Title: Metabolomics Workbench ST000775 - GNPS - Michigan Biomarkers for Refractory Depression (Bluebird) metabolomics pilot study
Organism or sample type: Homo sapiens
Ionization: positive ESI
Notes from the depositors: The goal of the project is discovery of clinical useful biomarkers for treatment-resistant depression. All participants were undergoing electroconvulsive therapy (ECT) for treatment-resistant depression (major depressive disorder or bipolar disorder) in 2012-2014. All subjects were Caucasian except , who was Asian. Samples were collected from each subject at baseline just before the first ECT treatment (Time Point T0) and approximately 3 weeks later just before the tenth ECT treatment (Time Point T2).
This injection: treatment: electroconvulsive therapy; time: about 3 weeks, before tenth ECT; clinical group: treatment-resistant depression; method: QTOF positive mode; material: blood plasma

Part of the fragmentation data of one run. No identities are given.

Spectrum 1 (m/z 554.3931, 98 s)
mz: 104.108 | i: 39
mz: 184.074 | i: 159
mz: 478.324 | i: 83
mz: 496.339 | i: 999
mz: 554.393 | i: 116

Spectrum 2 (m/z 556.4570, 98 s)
mz: 184.073 | i: 71
mz: 223.169 | i: 35
mz: 343.260 | i: 39
mz: 375.362 | i: 31
mz: 379.284 | i: 68
mz: 391.355 | i: 96
mz: 405.373 | i: 38
mz: 467.390 | i: 65
mz: 480.339 | i: 36
mz: 485.397 | i: 46
mz: 497.346 | i: 122
mz: 498.343 | i: 759
mz: 503.407 | i: 291
mz: 521.416 | i: 999
mz: 526.303 | i: 37
mz: 539.428 | i: 270

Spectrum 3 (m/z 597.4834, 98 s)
mz: 59.062 | i: 256
mz: 104.106 | i: 179
mz: 184.074 | i: 164
mz: 186.079 | i: 94
mz: 403.194 | i: 63
mz: 420.186 | i: 102
mz: 479.260 | i: 97
mz: 479.280 | i: 120
mz: 480.337 | i: 69
mz: 496.351 | i: 93
mz: 497.344 | i: 479
mz: 498.344 | i: 999
mz: 513.189 | i: 105
mz: 513.219 | i: 74
mz: 518.314 | i: 188
mz: 534.287 | i: 115
mz: 535.288 | i: 869
mz: 537.289 | i: 45
mz: 537.321 | i: 55
mz: 567.302 | i: 47
mz: 579.494 | i: 47
mz: 597.485 | i: 870

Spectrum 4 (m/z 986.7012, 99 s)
mz: 459.249 | i: 135
mz: 496.338 | i: 53
mz: 518.323 | i: 999
mz: 792.200 | i: 148
mz: 793.184 | i: 58
mz: 986.709 | i: 164

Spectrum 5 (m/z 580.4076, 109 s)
mz: 184.073 | i: 136
mz: 504.345 | i: 71
mz: 522.355 | i: 999
mz: 580.409 | i: 118

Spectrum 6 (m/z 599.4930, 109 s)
mz: 59.062 | i: 160
mz: 104.102 | i: 8
mz: 195.034 | i: 46
mz: 217.016 | i: 7
mz: 321.231 | i: 8
mz: 405.083 | i: 7
mz: 405.287 | i: 7
mz: 446.208 | i: 7
mz: 485.265 | i: 12
mz: 512.342 | i: 10
mz: 515.165 | i: 8
mz: 537.266 | i: 9
mz: 538.235 | i: 8
mz: 539.317 | i: 10
mz: 539.347 | i: 18
mz: 541.360 | i: 8
mz: 542.268 | i: 10
mz: 561.322 | i: 8
mz: 581.364 | i: 12
mz: 582.423 | i: 5
mz: 597.587 | i: 36
mz: 599.498 | i: 999

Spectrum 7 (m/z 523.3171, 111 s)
mz: 86.097 | i: 41
mz: 104.108 | i: 227
mz: 105.111 | i: 55
mz: 125.001 | i: 66
mz: 184.073 | i: 999
mz: 185.077 | i: 270
mz: 340.296 | i: 53
mz: 505.349 | i: 498
mz: 521.688 | i: 49

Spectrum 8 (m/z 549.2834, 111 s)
mz: 59.063 | i: 134
mz: 86.096 | i: 5
mz: 184.076 | i: 56
mz: 185.082 | i: 31
mz: 195.039 | i: 18
mz: 196.040 | i: 11
mz: 228.998 | i: 8
mz: 355.290 | i: 25
mz: 379.106 | i: 8
mz: 435.158 | i: 19
mz: 488.942 | i: 6
mz: 489.320 | i: 6
mz: 490.221 | i: 21
mz: 490.249 | i: 14
mz: 490.269 | i: 6
mz: 491.226 | i: 6
mz: 531.351 | i: 9
mz: 531.398 | i: 19
mz: 531.426 | i: 7
mz: 547.521 | i: 18
mz: 549.285 | i: 999

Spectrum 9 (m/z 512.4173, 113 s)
mz: 86.099 | i: 37
mz: 89.061 | i: 33
mz: 124.999 | i: 43
mz: 133.086 | i: 49
mz: 184.073 | i: 999
mz: 185.076 | i: 469
mz: 186.079 | i: 371
mz: 258.110 | i: 38
mz: 327.201 | i: 122
mz: 345.285 | i: 33
mz: 391.978 | i: 33
mz: 417.366 | i: 55
mz: 431.387 | i: 104
mz: 441.368 | i: 193
mz: 459.372 | i: 96
mz: 459.393 | i: 46
mz: 477.396 | i: 385
mz: 480.347 | i: 42
mz: 494.348 | i: 128
mz: 494.369 | i: 54
mz: 495.403 | i: 581
mz: 512.424 | i: 318

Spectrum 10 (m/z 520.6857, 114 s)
mz: 104.107 | i: 245
mz: 124.998 | i: 48
mz: 133.088 | i: 31
mz: 177.114 | i: 31
mz: 184.074 | i: 999
mz: 195.034 | i: 61
mz: 239.009 | i: 72
mz: 325.205 | i: 44
mz: 326.215 | i: 89
mz: 337.274 | i: 39
mz: 401.195 | i: 54
mz: 443.261 | i: 45
mz: 460.245 | i: 58
mz: 461.244 | i: 81
mz: 466.381 | i: 46
mz: 502.328 | i: 271
mz: 502.387 | i: 30
mz: 502.405 | i: 50
mz: 503.291 | i: 44
mz: 503.417 | i: 36
mz: 504.338 | i: 48
mz: 518.693 | i: 31

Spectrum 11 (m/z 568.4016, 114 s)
mz: 184.073 | i: 421
mz: 492.342 | i: 57
mz: 510.356 | i: 999
mz: 568.409 | i: 164

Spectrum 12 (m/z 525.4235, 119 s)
mz: 59.062 | i: 114
mz: 59.069 | i: 71
mz: 104.112 | i: 219
mz: 105.113 | i: 94
mz: 184.069 | i: 83
mz: 184.078 | i: 229
mz: 185.077 | i: 250
mz: 186.083 | i: 293
mz: 195.030 | i: 86
mz: 195.043 | i: 342
mz: 360.206 | i: 116
mz: 377.186 | i: 179
mz: 404.165 | i: 62
mz: 405.186 | i: 123
mz: 421.209 | i: 63
mz: 452.150 | i: 196
mz: 489.316 | i: 204
mz: 525.430 | i: 999

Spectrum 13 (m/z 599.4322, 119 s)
mz: 59.063 | i: 45
mz: 319.194 | i: 999
mz: 337.206 | i: 85
mz: 599.435 | i: 621

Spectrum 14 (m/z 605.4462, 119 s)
mz: 217.019 | i: 200
mz: 325.212 | i: 999
mz: 411.046 | i: 149
mz: 527.307 | i: 31

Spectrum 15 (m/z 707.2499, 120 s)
mz: 232.983 | i: 62
mz: 324.900 | i: 55
mz: 324.913 | i: 39
mz: 427.010 | i: 810
mz: 445.015 | i: 47
mz: 445.039 | i: 27
mz: 457.148 | i: 452
mz: 513.212 | i: 187
mz: 513.363 | i: 49
mz: 707.248 | i: 999

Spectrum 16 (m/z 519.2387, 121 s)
mz: 105.109 | i: 73
mz: 217.015 | i: 157
mz: 239.001 | i: 593
mz: 325.210 | i: 864
mz: 401.198 | i: 250
mz: 459.212 | i: 38
mz: 459.246 | i: 76
mz: 460.239 | i: 382
mz: 501.384 | i: 40
mz: 501.410 | i: 159
mz: 519.234 | i: 999

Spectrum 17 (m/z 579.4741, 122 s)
mz: 59.063 | i: 396
mz: 195.037 | i: 76
mz: 217.017 | i: 46
mz: 229.004 | i: 82
mz: 239.001 | i: 81
mz: 253.108 | i: 61
mz: 319.198 | i: 55
mz: 355.200 | i: 109
mz: 385.293 | i: 68
mz: 391.012 | i: 46
mz: 435.166 | i: 145
mz: 436.178 | i: 317
mz: 465.158 | i: 50
mz: 465.180 | i: 283
mz: 480.324 | i: 68
mz: 492.231 | i: 69
mz: 519.205 | i: 53
mz: 519.239 | i: 220
mz: 547.807 | i: 54
mz: 577.447 | i: 56
mz: 577.629 | i: 74
mz: 579.471 | i: 999

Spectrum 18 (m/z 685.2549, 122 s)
mz: 116.972 | i: 72
mz: 195.036 | i: 999
mz: 195.060 | i: 48
mz: 217.012 | i: 34
mz: 430.082 | i: 118
mz: 491.365 | i: 135
mz: 559.224 | i: 72
mz: 625.037 | i: 38
mz: 685.248 | i: 389

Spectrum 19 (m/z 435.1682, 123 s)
mz: 59.064 | i: 22
mz: 71.050 | i: 20
mz: 83.052 | i: 17
mz: 117.009 | i: 94
mz: 135.021 | i: 16
mz: 147.019 | i: 64
mz: 147.123 | i: 17
mz: 159.018 | i: 29
mz: 165.031 | i: 163
mz: 183.040 | i: 223
mz: 195.035 | i: 65
mz: 215.087 | i: 55
mz: 229.003 | i: 507
mz: 314.992 | i: 187
mz: 361.111 | i: 18
mz: 375.007 | i: 18
mz: 375.232 | i: 45
mz: 379.109 | i: 64
mz: 379.133 | i: 59
mz: 400.323 | i: 75
mz: 435.162 | i: 999

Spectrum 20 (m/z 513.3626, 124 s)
mz: 104.108 | i: 30
mz: 105.111 | i: 18
mz: 184.074 | i: 77
mz: 185.077 | i: 52
mz: 186.077 | i: 62
mz: 187.081 | i: 15
mz: 195.035 | i: 13
mz: 330.297 | i: 15
mz: 453.301 | i: 17
mz: 457.150 | i: 382
mz: 457.333 | i: 12
mz: 495.335 | i: 57
mz: 495.357 | i: 39
mz: 496.402 | i: 15
mz: 513.363 | i: 999

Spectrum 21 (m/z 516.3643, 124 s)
mz: 161.017 | i: 70
mz: 195.032 | i: 31
mz: 413.248 | i: 34
mz: 413.271 | i: 45
mz: 419.387 | i: 23
mz: 457.270 | i: 106
mz: 457.296 | i: 516
mz: 516.364 | i: 999

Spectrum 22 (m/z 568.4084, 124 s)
mz: 104.107 | i: 40
mz: 184.073 | i: 193
mz: 492.342 | i: 74
mz: 510.354 | i: 999
mz: 568.405 | i: 111

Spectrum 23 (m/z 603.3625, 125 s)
mz: 116.970 | i: 121
mz: 195.035 | i: 999
mz: 409.342 | i: 169
mz: 543.187 | i: 47
mz: 559.239 | i: 43
mz: 603.362 | i: 184

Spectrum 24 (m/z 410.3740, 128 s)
mz: 59.063 | i: 451
mz: 149.024 | i: 220
mz: 167.037 | i: 22
mz: 261.147 | i: 18
mz: 279.158 | i: 20
mz: 352.314 | i: 14
mz: 393.229 | i: 84
mz: 410.375 | i: 999

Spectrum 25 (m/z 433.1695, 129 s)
mz: 57.073 | i: 61
mz: 147.020 | i: 56
mz: 147.117 | i: 140
mz: 159.081 | i: 65
mz: 193.041 | i: 37
mz: 205.040 | i: 50
mz: 213.164 | i: 47
mz: 215.143 | i: 167
mz: 223.052 | i: 337
mz: 243.174 | i: 51
mz: 244.998 | i: 187
mz: 271.206 | i: 233
mz: 279.114 | i: 331
mz: 321.029 | i: 501
mz: 335.177 | i: 461
mz: 377.091 | i: 999

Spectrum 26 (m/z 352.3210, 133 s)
mz: 57.079 | i: 27
mz: 67.055 | i: 26
mz: 81.071 | i: 61
mz: 95.087 | i: 64
mz: 109.100 | i: 86
mz: 121.100 | i: 44
mz: 123.116 | i: 46
mz: 137.133 | i: 28
mz: 145.103 | i: 29
mz: 146.873 | i: 33
mz: 146.882 | i: 27
mz: 195.139 | i: 25
mz: 201.165 | i: 37
mz: 223.167 | i: 24
mz: 232.983 | i: 152
mz: 293.006 | i: 125
mz: 299.272 | i: 28
mz: 307.287 | i: 52
mz: 317.275 | i: 39
mz: 317.287 | i: 122
mz: 335.292 | i: 753
mz: 352.320 | i: 999

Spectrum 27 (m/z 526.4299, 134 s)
mz: 86.097 | i: 28
mz: 89.061 | i: 111
mz: 124.998 | i: 56
mz: 133.085 | i: 131
mz: 177.108 | i: 49
mz: 177.118 | i: 32
mz: 184.073 | i: 946
mz: 185.075 | i: 459
mz: 186.079 | i: 225
mz: 327.204 | i: 406
mz: 397.049 | i: 32
mz: 508.367 | i: 42
mz: 509.195 | i: 175
mz: 509.398 | i: 109
mz: 509.422 | i: 37
mz: 526.429 | i: 999

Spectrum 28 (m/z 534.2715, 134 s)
mz: 244.999 | i: 36
mz: 321.030 | i: 70
mz: 377.094 | i: 192
mz: 433.154 | i: 999
mz: 489.227 | i: 67
mz: 534.273 | i: 571

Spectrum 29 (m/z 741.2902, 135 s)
mz: 59.063 | i: 95
mz: 116.967 | i: 33
mz: 195.036 | i: 399
mz: 253.089 | i: 713
mz: 427.024 | i: 40
mz: 545.512 | i: 33
mz: 546.351 | i: 54
mz: 547.268 | i: 999
mz: 547.346 | i: 124
mz: 547.392 | i: 38
mz: 679.376 | i: 30
mz: 681.353 | i: 34
mz: 683.252 | i: 73
mz: 683.269 | i: 39

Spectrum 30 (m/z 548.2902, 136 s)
mz: 59.062 | i: 666
mz: 60.066 | i: 94
mz: 119.084 | i: 322
mz: 133.063 | i: 49
mz: 146.985 | i: 48
mz: 232.978 | i: 66
mz: 263.126 | i: 137
mz: 377.090 | i: 139
mz: 397.204 | i: 86
mz: 411.187 | i: 66
mz: 427.012 | i: 43
mz: 428.012 | i: 97
mz: 433.157 | i: 160
mz: 488.272 | i: 40
mz: 488.293 | i: 43
mz: 489.207 | i: 97
mz: 489.225 | i: 159
mz: 489.279 | i: 247
mz: 490.228 | i: 39
mz: 530.437 | i: 40
mz: 531.273 | i: 999
mz: 531.330 | i: 51
